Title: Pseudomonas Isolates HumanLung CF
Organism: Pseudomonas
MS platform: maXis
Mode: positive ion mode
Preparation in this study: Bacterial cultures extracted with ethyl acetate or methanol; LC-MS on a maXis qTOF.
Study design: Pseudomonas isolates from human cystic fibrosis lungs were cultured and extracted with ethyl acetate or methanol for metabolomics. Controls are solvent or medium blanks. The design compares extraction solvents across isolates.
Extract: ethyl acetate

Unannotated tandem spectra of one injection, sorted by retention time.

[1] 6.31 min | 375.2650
strong (>30%): 104.9630 149.0695 186.0510 210.0956 244.2579 280.1428 289.9172 301.1837 308.8909 314.2104 316.0302 336.1956 355.9617 359.9481

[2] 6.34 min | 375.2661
strong (>30%): 103.1001 129.0322 271.0892 276.8915 303.1584 309.9897 311.9475 313.2103 314.2061 314.9240 315.1982 326.7552 332.2303 373.2394

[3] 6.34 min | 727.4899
strong (>30%): 232.9671 309.7516 333.1629 341.9799 347.9441 350.2415 419.1584 518.4079 518.8429 526.8087 609.8732 641.3569 681.8115 724.3097

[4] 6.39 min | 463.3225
strong (>30%): 111.0400 127.0374 139.0905 186.0856 199.0946 258.8925 286.1822 373.9304 377.1910 383.8601 384.8899 388.9170 409.8536 438.0592

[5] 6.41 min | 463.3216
strong (>30%): 127.0375 156.0744 186.0884 215.0940 251.9229 291.2295 324.1349 329.8771 338.1713 393.2377 418.5026 420.2546 460.2484 461.6980

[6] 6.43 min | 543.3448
strong (>30%): 300.0880 312.0948 313.0945 341.1231 353.1220 383.1779 411.2042 423.2030 437.2243 451.2442 480.4865 525.3127 526.3162 541.3036

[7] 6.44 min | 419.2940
strong (>30%): 97.0069 124.8872 185.8849 210.1153 235.8884 245.0545 257.2645 265.8926 272.1975 333.1774 363.1522 368.2010 408.0916 417.1516

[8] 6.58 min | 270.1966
strong (>30%): 129.1701 150.0889 162.0625 172.0716 174.9927 177.0710 180.9834 184.0751 198.0933 208.0730 222.1213 223.1009 228.1215 262.1490

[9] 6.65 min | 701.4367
strong (>30%): 254.0621 259.1743 309.9860 310.1191 315.1029 349.1796 357.1937 357.2990 376.2595 385.2687 404.3220 593.0682 599.9246 699.1024

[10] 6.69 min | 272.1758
strong (>30%): 115.9395 135.0086 140.1037 157.0471 171.0696 175.0634 185.1343 186.0776 197.0893 200.0725 220.9664 223.1039 242.1418 270.1854

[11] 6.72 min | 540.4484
strong (>30%): 312.0872 313.0972 329.0886 383.1754 411.2057 424.2139 437.2235 465.2551 507.3031 525.3093
medium (5-30%): 300.0895 438.2289 451.2344 526.3087

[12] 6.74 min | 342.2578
strong (>30%): 188.0722 340.2267
medium (5-30%): 146.0614 160.0753 174.0548 175.0631 201.1292 264.2471 266.3308 274.0290 277.0708 285.1769 321.8645 340.1354

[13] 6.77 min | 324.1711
strong (>30%): 119.0841 154.0687 172.0761 173.0767 185.0840 194.0011 237.9803 249.1548 259.1105 285.2791 306.1554 307.1540 317.1417 322.2002

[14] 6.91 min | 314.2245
strong (>30%): 175.0628 188.0687 312.1934
medium (5-30%): 144.0787 146.0638 147.0640 157.1912 171.1478 184.0785 186.0550 202.0842 213.0882 238.2198 270.7259

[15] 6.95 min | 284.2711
strong (>30%): 175.0640 186.0535
medium (5-30%): 89.0431 94.0049 120.1503 146.0660 158.0754 167.1499 174.0532 182.0853 202.0809 227.0561 251.0270 282.1558

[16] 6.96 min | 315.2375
strong (>30%): 105.0445 106.0645 146.0575 162.0600 174.0544 175.0617 176.0642 184.1178 187.0641 214.1290 216.1075 255.0970 273.3015 313.2052

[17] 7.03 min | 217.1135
strong (>30%): 95.9847 103.8610 134.8860 153.1955 172.0755 176.9695 177.1310 180.9485 203.9521 204.0260 206.9666 215.0877 215.1229 215.1608

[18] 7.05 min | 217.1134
strong (>30%): 105.1424 114.9454 130.0149 140.9481 193.0047 195.0500 201.0023 207.1213 215.0530 215.1240

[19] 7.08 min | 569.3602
strong (>30%): 266.1572 284.1598 299.0741 312.0862 313.0962 333.0976 424.2108 436.2177 533.3133 551.3196 567.3173
medium (5-30%): 172.1121 323.1043 463.2329

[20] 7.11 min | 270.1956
strong (>30%): 96.0218 135.0562 140.0462 142.0486 150.0500 157.0530 158.0553 159.0716 164.0596 169.0682 170.0577 188.0669 229.1203 238.0784

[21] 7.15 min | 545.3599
strong (>30%): 509.3175 525.3098 527.3257 543.3204
medium (5-30%): 300.0885 301.0945 313.0973 314.1041 341.1276 411.2071 423.2044 507.2975 526.3143 528.3296

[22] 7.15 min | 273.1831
strong (>30%): 135.0021 151.0523 152.0624 156.9815 159.0494 164.0585 166.0583 192.0892 198.0921 215.1083 215.1666 216.1162 271.0825 271.1903

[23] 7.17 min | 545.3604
strong (>30%): 525.3106 527.3270 528.3304 543.3228
medium (5-30%): 300.0888 301.0951 313.0959 327.1135 341.1315 411.2048 507.3015 509.3165 510.3186 526.3108

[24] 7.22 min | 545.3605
strong (>30%): 509.3129 527.3271 528.3285
medium (5-30%): 301.0955 313.0970 327.1106 341.1259 355.1428 384.1768 507.3005 510.3217 525.3124 529.3254 543.3186

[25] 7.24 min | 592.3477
strong (>30%): 102.0588 267.0260 284.0873 294.1159 323.0837 323.1400 340.1610 345.1588 398.9035 419.2479 434.1953 546.3067 546.3231 589.3885

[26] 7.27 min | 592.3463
strong (>30%): 102.0551 219.1777 235.0496 243.9470 344.9629 345.1653 352.8303 379.1677 381.3075 439.4140 490.2532 521.5247 546.3176 590.4282

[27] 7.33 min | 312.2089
strong (>30%): 132.0029 159.0774 174.9372 175.0636 188.0699 201.0782 202.0880 228.0986 252.1122 255.3225 272.2947 279.9193 282.2710 310.1838

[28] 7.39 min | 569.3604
strong (>30%): 312.0895 313.0936 411.2007 437.2238 535.3272 551.3222 552.3281 553.3431 554.3546 567.3209
medium (5-30%): 270.2778 383.1797 423.2123 534.3172

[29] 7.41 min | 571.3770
strong (>30%): 535.3285 551.3259 553.3387 569.3364
medium (5-30%): 270.2769 312.0859 313.0950 327.1044 411.2044 425.2244 437.2168 463.2325 533.3092 554.3494

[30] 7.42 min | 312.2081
strong (>30%): 103.0413 154.0659 161.0457 175.0623 186.0535 188.0684 198.9621 203.1203 204.7597 226.9237 260.1166 289.9674 296.2877 310.2036
